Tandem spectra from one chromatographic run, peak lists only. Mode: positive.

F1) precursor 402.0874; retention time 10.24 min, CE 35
205.192 23
268.013 100
296.161 63
303.376 40
330.261 67
337.810 29
353.214 61
358.211 39
365.703 17
386.042 41

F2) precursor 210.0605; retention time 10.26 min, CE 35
175.051 6
192.849 100

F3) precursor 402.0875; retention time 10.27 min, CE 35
174.187 45
240.256 33
252.313 30
253.155 54
357.858 12
374.070 77
383.166 36
383.990 100

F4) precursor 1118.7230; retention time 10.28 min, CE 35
682.031 23
890.479 60
907.763 36
1005.615 100

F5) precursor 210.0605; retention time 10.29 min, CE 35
175.108 6
192.927 100

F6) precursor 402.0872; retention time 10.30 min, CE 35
135.161 50
207.161 31
255.036 54
299.828 57
320.146 45
383.409 100
384.171 45
385.103 49
386.087 32
386.893 60

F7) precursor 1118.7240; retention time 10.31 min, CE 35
665.082 42
666.140 100

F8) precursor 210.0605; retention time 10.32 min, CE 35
175.010 6
192.915 100

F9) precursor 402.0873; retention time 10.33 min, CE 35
205.142 11
239.907 23
325.019 18
366.181 7
373.139 100
384.374 37
386.181 17
387.120 44

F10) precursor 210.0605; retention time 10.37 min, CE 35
175.042 5
192.897 100

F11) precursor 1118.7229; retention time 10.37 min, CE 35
736.372 63
1061.172 100
1072.677 91

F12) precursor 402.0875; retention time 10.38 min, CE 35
213.897 46
240.281 52
249.180 31
266.816 94
295.762 27
309.925 96
340.901 62
358.091 84
369.166 100
384.124 85

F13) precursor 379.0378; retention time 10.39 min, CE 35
310.063 41
311.033 100

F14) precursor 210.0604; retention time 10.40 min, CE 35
175.090 6
192.856 100

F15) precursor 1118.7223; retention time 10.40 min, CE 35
487.551 100

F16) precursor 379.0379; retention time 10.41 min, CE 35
309.963 29
311.060 100

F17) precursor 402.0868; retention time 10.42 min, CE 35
240.073 68
269.744 100
304.034 89
356.127 87
384.228 69
385.394 46
386.054 49

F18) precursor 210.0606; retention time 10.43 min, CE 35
175.041 5
192.901 100

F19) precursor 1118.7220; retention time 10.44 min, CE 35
1102.769 100

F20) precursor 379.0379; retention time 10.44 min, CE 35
309.956 31
310.933 100

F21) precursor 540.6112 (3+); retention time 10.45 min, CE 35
310.670 20
323.189 17
428.100 17
439.319 16
491.428 27
522.470 22
525.172 22
582.298 36
680.589 17
736.496 100

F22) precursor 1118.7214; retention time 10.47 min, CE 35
1100.693 100

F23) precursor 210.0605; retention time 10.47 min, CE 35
175.071 6
192.900 100

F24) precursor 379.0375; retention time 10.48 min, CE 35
309.978 33
311.019 100

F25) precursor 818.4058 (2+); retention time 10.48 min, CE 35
665.804 12
679.936 45
736.452 62
777.730 32
786.557 100
801.033 17
1065.515 20
1164.511 36
1165.592 21
1221.547 16

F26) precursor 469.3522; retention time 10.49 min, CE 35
339.370 16
340.305 29
360.897 24
372.826 34
377.337 34
382.097 18
405.970 22
427.719 20
437.984 18
450.965 100

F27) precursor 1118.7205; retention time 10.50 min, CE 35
999.028 100

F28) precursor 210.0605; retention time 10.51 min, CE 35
175.070 6
192.931 100

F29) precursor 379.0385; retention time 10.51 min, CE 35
310.001 33
310.988 100

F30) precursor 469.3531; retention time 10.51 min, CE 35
259.281 35
291.053 46
312.138 41
335.331 33
405.749 34
411.107 28
418.964 43
433.034 26
451.130 100
452.377 38

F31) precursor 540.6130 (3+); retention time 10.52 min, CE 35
404.914 10
483.828 4
491.512 59
497.837 9
509.461 7
525.757 14
626.352 7
680.193 9
736.279 89
736.959 100

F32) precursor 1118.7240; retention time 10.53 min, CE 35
553.707 45
682.517 100
1091.568 55

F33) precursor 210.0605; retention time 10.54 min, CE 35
174.962 6
192.915 100

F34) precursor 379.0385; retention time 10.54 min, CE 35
309.930 28
310.904 100

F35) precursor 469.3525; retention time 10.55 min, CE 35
188.881 14
204.160 17
277.048 24
295.217 35
322.224 9
372.122 15
428.127 19
441.215 9
450.812 100
452.676 5

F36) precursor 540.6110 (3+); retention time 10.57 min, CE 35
404.703 5
474.882 4
491.189 14
498.108 6
509.575 8
525.736 8
582.841 3
679.933 4
736.488 100

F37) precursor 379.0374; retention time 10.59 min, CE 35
309.976 32
310.970 100

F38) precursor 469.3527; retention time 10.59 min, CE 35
248.949 32
300.840 38
351.149 27
354.787 22
371.052 17
425.410 31
426.147 74
440.814 32
450.950 50
451.956 100

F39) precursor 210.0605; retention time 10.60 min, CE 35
175.017 6
192.937 100

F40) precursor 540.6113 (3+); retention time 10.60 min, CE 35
258.860 17
286.990 17
338.826 42
368.229 18
390.947 17
521.757 23
525.597 41
581.730 41
736.364 100
1221.928 17

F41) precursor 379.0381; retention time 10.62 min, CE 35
310.041 39
310.958 100

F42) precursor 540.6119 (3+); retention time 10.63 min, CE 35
339.199 12
379.416 11
423.035 11
491.555 36
510.235 14
525.488 18
582.917 48
679.906 26
727.823 16
736.496 100

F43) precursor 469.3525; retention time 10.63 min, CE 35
277.213 19
335.140 13
340.171 51
375.966 57
394.099 42
408.975 31
423.268 58
425.795 24
443.097 58
451.300 100

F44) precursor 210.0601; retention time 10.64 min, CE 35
175.033 6
192.914 100

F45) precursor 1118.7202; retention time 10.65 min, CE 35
1013.956 100
1091.246 61

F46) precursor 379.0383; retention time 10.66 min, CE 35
309.979 32
311.008 100

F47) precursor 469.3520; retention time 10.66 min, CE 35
195.234 18
297.903 16
340.249 21
359.008 21
363.971 26
378.998 15
394.130 19
395.188 35
432.828 44
451.126 100

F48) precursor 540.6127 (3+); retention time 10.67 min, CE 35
405.026 26
411.156 48
413.234 24
496.766 19
522.050 18
523.029 15
627.164 22
736.366 100
810.352 15
1221.576 18

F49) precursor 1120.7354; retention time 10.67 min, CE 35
651.498 24
678.063 49
765.133 25
879.388 22
889.948 68
989.984 100
1007.639 24
1034.108 20
1036.758 18
1094.182 18

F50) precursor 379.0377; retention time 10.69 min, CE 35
310.126 44
311.019 100

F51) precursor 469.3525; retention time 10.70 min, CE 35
351.084 18
367.379 18
371.065 19
377.152 19
394.151 22
402.676 73
415.145 27
428.055 31
438.977 20
451.037 100

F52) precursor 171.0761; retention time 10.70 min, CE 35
97.088 7
113.088 8
125.160 15
129.082 7
130.137 17
135.170 15
139.090 35
150.166 7
153.152 100
154.149 11

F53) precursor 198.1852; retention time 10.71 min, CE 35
83.097 100
91.122 3
105.077 6
156.131 9
163.193 24
170.068 7
180.091 63

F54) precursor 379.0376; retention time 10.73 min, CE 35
310.060 37
310.953 100

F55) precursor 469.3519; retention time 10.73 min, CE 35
298.022 9
321.960 10
340.116 14
364.186 9
372.819 9
376.958 15
393.996 9
433.146 20
451.161 100
454.964 16

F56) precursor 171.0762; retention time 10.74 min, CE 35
97.124 6
111.134 5
113.111 3
129.101 5
130.098 22
135.111 16
143.190 13
153.101 100
154.187 9

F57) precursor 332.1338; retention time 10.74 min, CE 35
152.165 7
170.055 8
314.122 100

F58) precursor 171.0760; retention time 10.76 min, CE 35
93.073 6
111.098 6
114.910 3
125.148 8
130.125 12
139.091 17
140.976 4
149.994 14
153.202 100
154.200 9

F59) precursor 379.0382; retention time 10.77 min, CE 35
309.970 30
310.976 100

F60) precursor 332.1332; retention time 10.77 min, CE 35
152.121 8
170.217 7
314.187 100

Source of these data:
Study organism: Brassica oleracea var. capitata
Instrument: LTQ-FT (Thermo Fisher Scientific)
Run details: organism: Brassica oleracea var. capitata; cultivar: Kinkei201gou; tissue: leaf
Title: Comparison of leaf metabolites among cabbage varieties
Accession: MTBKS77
